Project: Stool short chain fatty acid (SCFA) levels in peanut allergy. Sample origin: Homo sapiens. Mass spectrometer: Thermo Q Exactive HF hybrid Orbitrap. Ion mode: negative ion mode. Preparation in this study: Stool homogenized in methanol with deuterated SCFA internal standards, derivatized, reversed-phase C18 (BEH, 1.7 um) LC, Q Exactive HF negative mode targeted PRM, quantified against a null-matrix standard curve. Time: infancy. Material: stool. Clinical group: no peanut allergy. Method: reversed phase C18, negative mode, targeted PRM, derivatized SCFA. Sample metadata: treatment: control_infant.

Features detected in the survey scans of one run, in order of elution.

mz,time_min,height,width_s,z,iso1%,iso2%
339.1003,4.02,2.7e4,3,-,-,-
212.0976,4.02,2.2e4,6,-,-,-
206.0568,4.02,1.6e4,3,-,-,-
165.0185,4.02,1.6e4,19,-,-,-
243.1481,4.02,1.3e4,1,-,-,-
266.0785,4.02,1.3e4,5,-,-,-
179.0344,4.02,9.1e3,1,-,-,-
214.1011,4.02,7.6e3,1,-,-,-
226.1042,4.02,2.2e4,5,-,-,-
189.0876,4.02,1.3e4,4,-,-,-
196.0693,4.02,9.9e3,4,-,-,-
376.8518,4.03,1.5e4,2,-,-,-
209.0664,4.03,1.2e4,2,-,-,-
408.8239,4.04,2.4e4,2,-,-,-
188.9488,4.04,2.2e4,5,-,-,-
335.8621,4.04,1.6e4,2,-,-,-
417.8550,4.04,1.5e4,2,-,-,-
311.0692,4.04,1.1e4,4,-,-,-
258.8568,4.05,2.7e4,4,-,-,-
443.8311,4.05,2.7e4,4,-,-,-
388.8422,4.05,2.6e4,3,-,-,-
379.7868,4.05,2.5e4,3,-,-,-
357.8390,4.05,2.5e4,3,-,-,-
385.8337,4.05,2.2e4,4,-,-,-
176.8835,4.05,2.1e4,5,-,-,-
498.7845,4.05,2.1e4,3,-,-,-
453.8213,4.05,2.0e4,3,-,-,-
334.8423,4.05,1.8e4,4,-,-,-
397.8262,4.05,1.7e4,6,-,-,-
373.8485,4.05,1.7e4,2,-,-,-
236.8873,4.05,1.7e4,6,-,-,-
223.8478,4.05,1.6e4,5,-,-,-
320.8911,4.05,1.5e4,8,-,-,-
253.9037,4.05,1.3e4,2,-,-,-
230.9088,4.05,1.3e4,5,-,-,-
453.7869,4.05,1.2e4,2,-,-,-
153.8677,4.05,1.0e4,3,-,-,-
238.9152,4.05,9.0e3,2,-,-,-
165.8936,4.06,2.7e4,3,-,-,-
455.7871,4.06,2.6e4,3,-,-,-
325.8443,4.06,2.5e4,4,-,-,-
189.8505,4.06,2.4e4,3,-,-,-
446.7664,4.06,2.1e4,5,-,-,-
208.8245,4.06,2.1e4,4,-,-,-
319.8097,4.06,2.1e4,5,-,-,-
328.8306,4.06,2.1e4,2,-,-,-
161.9128,4.06,1.8e4,5,-,-,-
286.8414,4.06,1.8e4,4,-,-,-
233.8818,4.06,1.8e4,4,-,-,-
327.8437,4.06,1.7e4,3,-,-,-
314.8743,4.06,1.7e4,6,-,-,-
312.8650,4.06,1.6e4,4,-,-,-
474.8342,4.06,1.6e4,3,-,-,-
242.9137,4.06,1.5e4,3,-,-,-
159.8592,4.06,1.5e4,11,-,-,-
210.9160,4.06,1.5e4,6,-,-,-
312.8598,4.06,1.4e4,3,-,-,-
200.8897,4.06,1.4e4,8,-,-,-
171.9310,4.06,1.4e4,3,-,-,-
235.9896,4.07,2.5e4,5,-,-,-
333.8775,4.07,2.5e4,3,-,-,-
211.9142,4.07,2.0e4,7,-,-,-
325.8681,4.07,1.7e4,6,-,-,-
441.7866,4.07,1.6e4,7,-,-,-
451.8085,4.07,1.5e4,8,-,-,-
174.8632,4.07,1.3e4,3,-,-,-
354.8288,4.07,1.2e4,3,-,-,-
369.8115,4.07,1.2e4,4,-,-,-
163.9406,4.08,2.5e4,18,-,-,-
150.9335,4.08,2.4e4,5,-,-,-
339.9120,4.08,2.2e4,5,-,-,-
184.8967,4.08,2.2e4,8,-,-,-
408.8479,4.08,2.2e4,6,-,-,-
410.8428,4.08,2.2e4,5,-,-,-
321.9427,4.08,2.1e4,28,-,-,-
337.8892,4.08,1.9e4,21,-,-,-
164.8947,4.08,1.9e4,16,-,-,-
359.8394,4.08,1.8e4,8,-,-,-
455.8217,4.08,1.7e4,9,-,-,-
447.8271,4.08,1.6e4,4,-,-,-
219.9499,4.08,1.6e4,3,-,-,-
307.8613,4.08,1.6e4,6,-,-,-
383.8574,4.08,1.5e4,7,-,-,-
325.8962,4.08,1.3e4,4,-,-,-
374.8468,4.08,1.3e4,6,-,-,-
457.7872,4.08,1.3e4,4,-,-,-
437.8306,4.08,1.2e4,8,-,-,-
360.8814,4.08,1.2e4,4,-,-,-
421.8440,4.08,1.1e4,18,-,-,-
482.8120,4.08,1.1e4,5,-,-,-
345.8538,4.08,1.1e4,3,-,-,-
198.8944,4.09,2.4e4,9,-,-,-
423.8500,4.09,2.1e4,7,-,-,-
389.8298,4.09,2.0e4,5,-,-,-
266.8730,4.09,1.8e4,11,-,-,-
301.8239,4.09,1.8e4,8,-,-,-
274.8591,4.09,1.8e4,8,-,-,-
200.8804,4.09,1.8e4,10,-,-,-
363.8759,4.09,1.8e4,11,-,-,-
223.9005,4.09,1.6e4,7,-,-,-
263.8895,4.09,1.6e4,12,-,-,-
183.9126,4.09,1.5e4,16,-,-,-
254.8802,4.09,1.3e4,10,-,-,-
325.9067,4.09,1.3e4,9,-,-,-
268.8685,4.09,1.3e4,13,-,-,-
338.8306,4.09,1.1e4,3,-,-,-
169.9067,4.09,9.6e3,10,-,-,-
240.8707,4.09,9.4e3,10,-,-,-
195.9242,4.09,2.7e4,8,-,-,-
282.9538,4.09,2.3e4,31,-,-,-
324.8824,4.09,2.0e4,11,-,-,-
281.9143,4.09,1.9e4,9,-,-,-
367.8154,4.09,1.8e4,6,-,-,-
283.9470,4.09,1.7e4,33,-,-,-
186.8921,4.09,1.6e4,10,-,-,-
390.8749,4.09,1.6e4,13,-,-,-
335.8810,4.09,1.2e4,6,-,-,-
451.8447,4.09,1.1e4,3,-,-,-
402.8549,4.10,1.3e4,9,-,-,-
384.8368,4.10,1.1e4,4,-,-,-
276.9865,4.10,1.1e4,7,-,-,-
484.8346,4.10,1.0e4,3,-,-,-
244.9854,4.10,9.9e3,2,-,-,-
425.8453,4.10,9.4e3,3,-,-,-
303.8964,4.10,8.7e3,3,-,-,-
318.8752,4.10,2.3e4,13,-,-,-
277.9067,4.10,2.0e4,8,-,-,-
223.9021,4.10,2.0e4,5,-,-,-
313.8497,4.10,1.2e4,7,-,-,-
316.8699,4.10,9.2e3,4,-,-,-
229.8741,4.11,2.4e4,32,-,-,-
157.8622,4.11,2.2e4,9,-,-,-
265.8511,4.11,2.1e4,30,-,-,-
199.8045,4.11,1.8e4,30,-,-,-
492.8060,4.11,1.7e4,18,-,-,-
316.8490,4.11,1.4e4,12,-,-,-
281.0893,4.11,1.3e4,4,-,-,-
469.7815,4.11,1.0e4,8,-,-,-
181.9313,4.11,8.1e3,2,-,-,-
153.9324,4.11,1.9e4,28,-,-,-
244.9004,4.11,1.6e4,8,-,-,-
346.8020,4.11,1.4e4,14,-,-,-
398.8420,4.11,1.3e4,9,-,-,-
465.8244,4.11,1.2e4,6,-,-,-
266.8824,4.11,1.1e4,11,-,-,-
252.8836,4.12,1.9e4,12,-,-,-
353.8564,4.12,1.8e4,8,-,-,-
320.8711,4.12,1.1e4,4,-,-,-
170.8325,4.12,9.7e3,23,-,-,-
308.0503,4.12,9.1e3,2,-,-,-
192.9761,4.12,8.3e3,4,-,-,-
292.9091,4.12,2.3e4,32,-,-,-
398.8869,4.12,1.8e4,8,-,-,-
354.8581,4.12,1.3e4,14,-,-,-
377.8577,4.12,1.1e4,17,-,-,-
319.8879,4.12,1.0e4,23,-,-,-
291.8839,4.13,2.5e4,26,-,-,-
267.8871,4.13,2.2e4,14,-,-,-
273.9236,4.13,2.1e4,23,-,-,-
297.9009,4.13,1.9e4,23,-,-,-
418.8462,4.13,1.7e4,21,-,-,-
275.9939,4.13,1.4e4,19,-,-,-
322.8635,4.13,1.4e4,10,-,-,-
354.8355,4.13,1.4e4,8,-,-,-
161.9249,4.13,1.2e4,8,-,-,-
429.8599,4.13,9.7e3,2,-,-,-
410.8128,4.13,2.3e4,18,-,-,-
187.8883,4.13,1.9e4,17,-,-,-
359.8713,4.13,1.8e4,27,-,-,-
213.8872,4.13,1.8e4,14,-,-,-
372.9042,4.13,1.6e4,18,-,-,-
342.8435,4.13,1.6e4,13,-,-,-
283.9294,4.13,1.2e4,31,-,-,-
349.9018,4.13,1.2e4,5,-,-,-
247.8848,4.13,1.1e4,18,-,-,-
223.9179,4.13,1.0e4,7,-,-,-
399.9201,4.14,2.6e4,32,-,-,-
255.8221,4.14,1.7e4,27,-,-,-
295.8819,4.14,1.5e4,31,-,-,-
323.9007,4.14,1.5e4,25,-,-,-
218.9632,4.14,1.3e4,14,-,-,-
350.8762,4.14,9.9e3,6,-,-,-
383.8516,4.14,9.7e3,2,-,-,-
209.9291,4.14,9.4e3,2,-,-,-
174.9257,4.14,8.9e3,2,-,-,-
283.9544,4.14,8.0e3,2,-,-,-
329.9374,4.14,8.9e3,4,-,-,-
195.8104,4.14,2.6e4,29,-,-,-
235.9623,4.14,1.9e4,12,-,-,-
344.8221,4.14,1.6e4,17,-,-,-
190.9490,4.14,9.9e3,6,-,-,-
235.9900,4.15,2.6e4,7,-,-,-
207.9837,4.15,2.0e4,12,-,-,-
319.9838,4.15,1.6e4,36,-,-,-
219.8624,4.15,1.6e4,16,-,-,-
358.8105,4.15,1.5e4,17,-,-,-
234.9341,4.15,1.2e4,8,-,-,-
211.9078,4.15,1.1e4,21,-,-,-
155.9306,4.15,8.3e3,2,-,-,-
369.8114,4.15,8.0e3,2,-,-,-
299.9910,4.15,2.0e4,4,-,-,-
237.8974,4.15,1.7e4,4,-,-,-
286.9125,4.15,1.4e4,31,-,-,-
242.8873,4.15,1.2e4,8,-,-,-
426.8072,4.15,1.1e4,8,-,-,-
186.8875,4.15,1.0e4,13,-,-,-
325.8962,4.15,8.2e3,5,-,-,-
166.9426,4.15,8.2e3,3,-,-,-
174.9964,4.15,7.9e3,3,-,-,-
228.9634,4.15,7.8e3,4,-,-,-
295.9054,4.15,7.7e3,2,-,-,-
353.8567,4.16,2.1e4,7,-,-,-
225.9154,4.16,2.0e4,35,-,-,-
315.8640,4.16,1.6e4,25,-,-,-
355.8937,4.16,1.3e4,11,-,-,-
335.8357,4.16,1.2e4,12,-,-,-
363.8697,4.16,1.2e4,28,-,-,-
245.8529,4.16,1.1e4,2,-,-,-
482.8120,4.16,1.0e4,8,-,-,-
161.1003,4.16,9.6e3,3,-,-,-
314.8742,4.16,9.0e3,3,-,-,-
255.9185,4.16,8.4e3,2,-,-,-
287.9060,4.16,2.6e4,31,-,-,-
304.9174,4.16,2.2e4,36,-,-,-
377.8673,4.16,1.3e4,14,-,-,-
177.9403,4.16,1.3e4,15,-,-,-
336.8910,4.16,1.1e4,8,-,-,-
429.8598,4.16,1.1e4,43,-,-,-
354.8969,4.16,9.0e3,3,-,-,-
353.8406,4.16,8.5e3,3,-,-,-
213.8968,4.16,7.1e3,3,-,-,-
301.9344,4.17,1.7e4,38,-,-,-
437.8488,4.17,9.7e3,24,-,-,-
325.8680,4.17,9.3e3,2,-,-,-
291.8652,4.17,2.4e4,29,-,-,-
240.9028,4.17,1.1e4,23,-,-,-
447.8273,4.17,9.8e3,7,-,-,-
303.9377,4.17,8.3e3,14,-,-,-
237.9075,4.18,1.1e4,4,-,-,-
200.9191,4.18,1.1e4,2,-,-,-
163.0393,4.18,1.1e4,2,-,-,-
321.9037,4.19,2.0e4,28,-,-,-
257.8193,4.19,1.6e4,29,-,-,-
298.9402,4.19,1.3e4,18,-,-,-
237.9246,4.19,1.3e4,24,-,-,-
382.8386,4.19,1.2e4,12,-,-,-
320.8712,4.19,1.1e4,9,-,-,-
181.9313,4.19,9.2e3,5,-,-,-
280.8985,4.19,8.5e3,6,-,-,-
235.8611,4.19,2.5e4,15,-,-,-
291.8748,4.19,1.7e4,21,-,-,-
333.8387,4.19,1.5e4,26,-,-,-
277.8213,4.19,1.4e4,20,-,-,-
246.9652,4.19,1.3e4,28,-,-,-
156.9244,4.19,1.0e4,6,-,-,-
321.9117,4.19,9.6e3,23,-,-,-
199.9393,4.19,8.7e3,7,-,-,-
194.9365,4.19,8.5e3,6,-,-,-
150.9155,4.19,7.2e3,4,-,-,-
238.8700,4.19,7.2e3,1,-,-,-
307.8907,4.19,2.6e4,33,-,-,-
359.8528,4.19,1.5e4,26,-,-,-
369.9058,4.19,1.4e4,34,-,-,-
226.9006,4.19,1.2e4,16,-,-,-
237.8973,4.19,1.2e4,2,-,-,-
393.8496,4.19,9.5e3,3,-,-,-
365.8895,4.19,9.0e3,10,-,-,-
405.8764,4.19,8.9e3,3,-,-,-
243.9262,4.19,8.6e3,9,-,-,-
395.9616,4.19,8.2e3,2,-,-,-
341.9659,4.19,7.7e3,2,-,-,-
267.9530,4.19,7.3e3,3,-,-,-
287.8503,4.19,6.7e3,3,-,-,-
223.9017,4.20,2.0e4,1,-,-,-
179.8917,4.20,1.0e4,4,-,-,-
190.9490,4.20,7.4e3,5,-,-,-
219.9310,4.20,1.6e4,35,-,-,-
345.8644,4.20,1.2e4,31,-,-,-
237.9075,4.20,1.0e4,15,-,-,-
255.9184,4.20,9.1e3,7,-,-,-
174.9257,4.20,7.4e3,2,-,-,-
210.9161,4.20,6.8e3,2,-,-,-
306.9095,4.20,6.1e3,3,-,-,-
276.8904,4.20,5.9e3,3,-,-,-
267.8482,4.21,1.5e4,26,-,-,-
287.9127,4.21,9.2e3,9,-,-,-
266.9099,4.21,8.5e3,7,-,-,-
259.9098,4.21,8.2e3,6,-,-,-
464.8790,4.21,7.5e3,7,-,-,-
209.9292,4.21,7.1e3,6,-,-,-
216.0129,4.21,1.4e4,3,-,-,-
247.8504,4.21,7.5e3,14,-,-,-
186.1130,4.21,7.5e3,5,-,-,-
427.8587,4.22,1.2e4,23,-,-,-
191.9312,4.22,8.4e3,4,-,-,-
234.0520,4.23,9.8e3,9,-,-,-
156.9867,4.23,8.8e3,21,-,-,-
171.8313,4.23,7.8e3,1,-,-,-
296.8639,4.23,6.7e3,6,-,-,-
227.9666,4.23,6.2e3,3,-,-,-
236.9549,4.23,6.0e3,5,-,-,-
369.9219,4.23,9.1e3,30,-,-,-
166.9426,4.23,7.9e3,4,-,-,-
210.9833,4.23,7.0e3,5,-,-,-
255.8818,4.23,6.0e3,2,-,-,-
237.8971,4.24,1.0e4,1,-,-,-
367.8153,4.24,9.4e3,5,-,-,-
369.8440,4.24,8.0e3,14,-,-,-
302.8990,4.25,2.2e4,42,-,-,-
179.8917,4.25,8.1e3,2,-,-,-
162.8383,4.25,6.8e3,5,-,-,-
157.0862,4.25,6.7e3,7,-,-,-
218.9701,4.25,6.1e3,3,-,-,-
175.9681,4.25,5.8e3,2,-,-,-
237.8972,4.25,1.1e4,5,-,-,-
417.9253,4.25,1.0e4,15,-,-,-
247.9624,4.25,8.2e3,4,-,-,-
291.9890,4.25,7.3e3,2,-,-,-
169.9068,4.25,6.0e3,5,-,-,-
353.8408,4.26,6.4e3,3,-,-,-
320.1366,4.26,2.2e4,6,-,-,-
223.9021,4.26,1.6e4,8,-,-,-
163.0392,4.26,8.7e3,23,-,-,-
307.8614,4.26,6.8e3,3,-,-,-
226.9178,4.27,2.2e4,57,-,-,-
341.9657,4.27,7.6e3,2,-,-,-
240.8707,4.27,5.8e3,2,-,-,-
171.0267,4.28,1.0e4,38,-,-,-
406.2576,4.29,1.4e4,4,-,-,-
199.9392,4.29,1.3e4,18,-,-,-
245.8528,4.29,1.1e4,21,-,-,-
405.8766,4.29,9.2e3,17,-,-,-
393.8497,4.29,9.1e3,8,-,-,-
179.8412,4.29,6.9e3,9,-,-,-
254.8802,4.29,6.4e3,8,-,-,-
181.9313,4.29,6.4e3,4,-,-,-
174.9959,4.29,7.6e3,5,-,-,-
164.0458,4.29,7.4e3,2,-,-,-
320.8865,4.29,6.6e3,4,-,-,-
303.9501,4.29,6.3e3,2,-,-,-
171.8312,4.30,9.2e3,11,-,-,-
303.9321,4.30,7.2e3,7,-,-,-
259.0138,4.30,6.7e3,8,-,-,-
172.9364,4.30,5.8e3,2,-,-,-
183.0268,4.30,1.2e4,48,-,-,-
426.8072,4.30,9.0e3,11,-,-,-
231.8712,4.30,8.6e3,17,-,-,-
226.8975,4.30,6.5e3,2,-,-,-
181.0152,4.30,6.0e3,3,-,-,-
325.8624,4.31,1.8e4,19,-,-,-
334.9115,4.31,1.8e4,66,-,-,-
411.8550,4.31,1.0e4,28,-,-,-
179.8917,4.31,8.7e3,3,-,-,-
403.8785,4.31,2.2e4,67,-,-,-
353.8570,4.31,1.6e4,10,-,-,-
395.9616,4.31,8.2e3,9,-,-,-
392.8699,4.31,8.0e3,7,-,-,-
194.9460,4.31,7.9e3,26,-,-,-
199.0971,4.31,5.4e3,2,-,-,-
254.0783,4.32,1.2e4,5,-,-,-
259.8557,4.32,7.6e3,6,-,-,-
159.0848,4.32,7.0e3,2,-,-,-
189.0296,4.32,6.2e3,8,-,-,-
186.9334,4.32,5.4e3,3,-,-,-
228.9634,4.32,9.4e3,13,-,-,-
265.0307,4.32,1.4e4,44,-,-,-
320.8911,4.32,8.5e3,9,-,-,-
186.8874,4.32,8.1e3,39,-,-,-
223.9178,4.32,7.6e3,19,-,-,-
255.9512,4.32,7.0e3,2,-,-,-
227.9126,4.32,6.5e3,2,-,-,-
268.8686,4.32,5.5e3,3,-,-,-
161.0448,4.32,5.4e3,2,-,-,-
258.0385,4.33,8.2e3,1,-,-,-
402.8550,4.33,7.9e3,10,-,-,-
291.9890,4.33,7.7e3,4,-,-,-
288.9367,4.33,7.4e3,1,-,-,-
181.9370,4.33,1.5e4,52,-,-,-
338.1110,4.33,9.5e3,3,-,-,-
216.9186,4.34,1.1e4,39,-,-,-
185.0061,4.34,6.4e3,3,-,-,-
482.8119,4.34,6.1e3,5,-,-,-
222.9155,4.34,1.1e4,15,-,-,-
237.8973,4.34,1.1e4,5,-,-,-
166.9425,4.34,9.5e3,42,-,-,-
178.8146,4.34,7.0e3,4,-,-,-
242.8873,4.34,6.6e3,9,-,-,-
272.9211,4.34,6.4e3,1,-,-,-
329.9374,4.34,6.2e3,5,-,-,-
363.8761,4.35,8.5e3,3,-,-,-
287.9162,4.35,8.0e3,7,-,-,-
248.9094,4.35,7.4e3,1,-,-,-
367.8153,4.35,6.4e3,2,-,-,-
383.8517,4.35,6.1e3,2,-,-,-
308.9164,4.35,6.0e3,3,-,-,-
218.9700,4.35,5.6e3,2,-,-,-
281.0893,4.35,1.3e4,4,-,-,-
187.0138,4.35,1.1e4,28,-,-,-
388.8916,4.35,9.8e3,36,-,-,-
365.8893,4.35,9.3e3,6,-,-,-
